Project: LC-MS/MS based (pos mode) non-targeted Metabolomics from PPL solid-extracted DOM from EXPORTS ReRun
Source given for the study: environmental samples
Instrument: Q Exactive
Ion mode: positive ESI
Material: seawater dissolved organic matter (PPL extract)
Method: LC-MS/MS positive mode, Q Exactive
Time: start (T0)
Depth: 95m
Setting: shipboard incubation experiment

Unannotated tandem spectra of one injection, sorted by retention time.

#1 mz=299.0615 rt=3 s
[
62.028=14
73.047=21
89.916=18
91.058=21
112.058=16
221.753=48
221.808=15
268.998=22
285.029=100
299.061=88
]

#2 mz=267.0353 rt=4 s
[
73.047=85
91.058=100
148.169=12
229.001=28
232.017=10
244.881=11
247.013=14
252.983=39
265.019=25
267.033=24
]

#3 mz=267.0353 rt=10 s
[
56.979=9
73.047=88
91.058=100
169.885=9
218.788=58
229.001=40
252.983=21
265.019=17
267.031=15
]

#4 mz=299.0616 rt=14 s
[
57.922=12
73.047=12
81.959=10
91.058=27
169.191=11
221.744=17
221.763=20
268.995=32
285.029=67
299.061=100
]

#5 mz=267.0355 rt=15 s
[
73.047=93
78.987=9
91.058=100
97.035=9
148.106=10
221.022=29
227.021=12
229.002=45
247.013=17
252.984=22
265.019=15
267.033=23
]

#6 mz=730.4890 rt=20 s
[
74.097=100
147.186=19
183.162=95
185.143=3
185.159=20
217.236=29
292.229=6
294.225=4
303.333=7
439.652=3
]

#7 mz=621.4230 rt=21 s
[
74.097=100
147.186=9
183.162=47
185.159=14
]

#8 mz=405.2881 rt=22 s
[
51.928=5
64.059=5
74.097=100
75.100=6
85.075=5
117.982=5
147.186=7
185.160=8
217.221=48
303.334=10
]

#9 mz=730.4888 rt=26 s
[
74.097=100
147.185=14
183.162=79
185.159=16
254.985=5
578.395=5
659.301=5
]

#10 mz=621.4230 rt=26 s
[
74.097=100
147.186=11
148.143=4
183.162=54
185.159=13
216.999=44
303.308=6
303.341=6
310.879=4
607.089=4
]

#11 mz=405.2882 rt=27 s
[
67.960=6
74.097=100
185.160=8
224.260=6
260.202=6
324.294=7
328.036=6
]

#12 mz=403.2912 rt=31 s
[
190.989=11
192.986=4
200.973=6
218.960=5
218.984=89
219.985=23
220.981=40
221.984=5
222.768=6
230.969=6
232.966=8
240.954=33
241.953=4
242.951=33
243.953=7
250.977=7
258.964=84
259.965=18
260.962=80
261.963=12
276.974=16
277.975=4
278.971=15
290.915=4
294.943=6
318.952=10
324.934=4
332.962=5
334.963=7
352.888=15
356.931=10
362.913=17
370.897=14
374.943=100
375.943=17
392.955=4
]

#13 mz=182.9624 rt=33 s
[
98.978=7
113.964=3
116.989=18
126.973=3
134.999=55
144.983=12
153.009=35
160.082=4
162.994=100
172.978=10
]

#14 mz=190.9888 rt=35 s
[
68.983=11
82.014=11
86.993=15
100.025=22
105.004=15
110.009=13
118.035=9
123.014=3
128.019=100
129.020=15
130.017=6
146.030=27
147.031=4
173.977=6
176.980=8
185.985=22
190.989=16
]

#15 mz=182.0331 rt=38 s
[
58.954=11
99.980=20
117.991=91
136.001=100
141.007=5
159.017=9
163.938=3
]

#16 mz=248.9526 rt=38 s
[
68.983=6
80.948=27
82.945=13
86.993=5
96.922=71
100.025=4
105.003=4
110.009=8
112.006=3
128.019=49
129.020=5
130.017=31
146.030=13
148.027=7
184.910=5
202.921=100
220.276=3
220.931=66
225.937=40
238.941=8
243.947=20
]

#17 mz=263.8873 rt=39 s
[
64.016=100
80.948=15
82.945=9
218.254=12
]

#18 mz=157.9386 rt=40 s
[
53.039=3
58.066=5
64.016=100
72.081=4
84.960=5
95.049=6
105.045=4
113.060=5
141.001=3
]

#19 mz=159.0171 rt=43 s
[
58.954=14
99.980=18
117.991=79
136.001=100
154.011=6
159.017=5
]

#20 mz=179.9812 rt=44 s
[
82.014=32
100.025=100
118.035=48
174.976=5
179.981=29
]

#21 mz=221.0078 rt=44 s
[
64.016=3
73.047=6
80.948=14
82.014=20
82.946=3
91.058=8
100.025=42
118.035=22
126.895=4
136.045=6
179.981=52
197.971=4
197.992=100
202.998=3
216.002=7
221.009=5
]

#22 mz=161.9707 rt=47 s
[
73.029=4
82.014=24
100.025=100
102.903=4
116.070=4
116.972=3
117.980=3
118.035=57
120.988=4
138.999=7
]

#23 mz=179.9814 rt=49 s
[
82.014=31
100.025=100
118.035=46
121.089=12
156.965=4
162.091=4
163.062=4
174.975=5
179.981=29
]

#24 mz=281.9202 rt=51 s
[
64.016=100
74.097=10
164.919=7
178.084=6
180.102=6
190.087=6
194.117=6
220.248=6
264.160=14
271.036=6
276.900=17
]

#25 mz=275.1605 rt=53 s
[
74.097=44
75.922=40
96.045=47
110.060=74
128.019=61
141.102=72
220.815=100
230.115=83
]

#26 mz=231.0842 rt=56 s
[
59.050=7
69.034=7
75.877=7
117.944=7
171.060=8
171.076=9
207.971=8
231.083=100
]

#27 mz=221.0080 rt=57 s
[
73.047=9
82.014=14
91.058=17
100.025=41
118.035=22
119.086=3
136.045=5
147.080=3
175.087=4
176.107=4
179.082=4
179.981=55
193.098=5
197.992=100
202.996=4
203.082=6
203.117=12
204.102=3
216.002=6
221.007=5
]

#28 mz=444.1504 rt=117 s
[
57.071=5
74.097=100
127.074=6
130.043=5
211.075=5
213.088=5
]

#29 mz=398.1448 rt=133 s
[
57.071=12
67.969=4
74.097=100
85.116=3
182.189=4
215.071=4
257.080=4
260.092=6
260.122=5
271.098=4
273.117=4
289.108=5
334.093=4
334.133=4
335.120=4
383.173=4
]

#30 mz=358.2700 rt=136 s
[
55.055=4
57.071=8
59.050=3
69.034=4
74.097=100
83.086=6
85.028=4
95.049=6
100.112=85
101.061=4
111.045=4
113.060=3
114.092=89
146.061=4
147.080=4
154.050=4
194.081=5
209.165=21
217.050=4
220.097=4
224.754=8
227.176=10
232.097=4
248.092=4
262.072=4
266.103=6
277.107=6
280.082=4
294.097=6
331.378=4
340.260=7
358.268=97
]

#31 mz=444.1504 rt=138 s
[
57.071=14
65.048=4
74.097=100
90.867=4
97.941=3
111.044=4
132.080=4
279.138=3
303.325=6
317.103=5
391.100=5
]

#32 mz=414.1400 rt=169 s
[
57.071=12
74.097=100
218.055=15
303.316=3
305.102=3
333.097=5
333.136=3
379.096=4
]

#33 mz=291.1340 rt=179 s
[
105.070=10
124.076=10
131.086=9
136.076=11
143.086=13
145.101=13
147.081=8
157.101=17
159.080=16
161.096=10
171.081=15
171.116=9
173.096=16
174.091=13
175.075=10
175.111=9
185.096=16
187.075=9
189.091=13
199.075=12
199.112=13
202.087=11
202.123=7
203.070=10
203.107=14
217.085=10
217.122=8
223.923=10
227.106=12
231.101=9
245.083=11
245.126=17
246.112=11
263.138=7
273.121=23
291.133=100
]

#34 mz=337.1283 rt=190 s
[
74.097=44
105.070=42
131.086=45
135.080=57
143.086=57
145.065=47
145.101=54
147.081=50
157.101=49
159.080=78
161.060=50
161.096=61
173.097=71
175.076=42
185.096=73
187.076=45
187.111=54
189.091=54
199.111=61
201.091=69
203.106=91
213.091=57
217.086=65
217.123=60
227.107=55
231.065=50
231.102=68
245.118=82
255.102=47
259.099=60
273.113=98
277.113=48
291.129=97
301.111=49
305.114=68
319.125=100
]

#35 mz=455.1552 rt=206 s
[
57.071=8
74.097=100
75.100=9
149.060=5
173.096=7
181.102=5
185.096=5
203.072=6
203.106=5
213.091=7
243.103=8
247.060=6
281.084=5
301.101=6
317.104=5
423.331=7
]

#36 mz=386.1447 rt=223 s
[
57.071=11
74.097=100
287.128=3
305.102=4
305.137=4
351.105=4
]

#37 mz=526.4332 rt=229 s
[
57.071=17
74.097=100
95.889=4
114.091=7
173.096=5
209.165=6
222.027=13
322.249=9
408.311=4
435.332=18
453.345=26
]

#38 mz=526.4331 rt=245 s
[
74.097=14
83.086=4
100.113=38
128.071=4
139.087=4
182.154=10
209.165=33
210.149=33
226.192=13
326.280=7
336.228=11
435.333=36
453.344=100
]

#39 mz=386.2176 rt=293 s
[
57.071=11
74.097=100
199.112=3
218.156=17
245.117=4
287.126=3
303.326=5
305.140=6
323.148=5
333.134=3
351.143=4
]

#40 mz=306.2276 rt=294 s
[
57.071=8
74.097=100
131.085=3
146.104=5
172.028=3
186.134=3
199.110=4
200.112=4
214.094=4
225.068=6
228.102=9
230.119=4
232.097=3
232.138=4
246.115=6
260.130=10
274.107=6
277.000=4
288.124=7
288.159=5
]
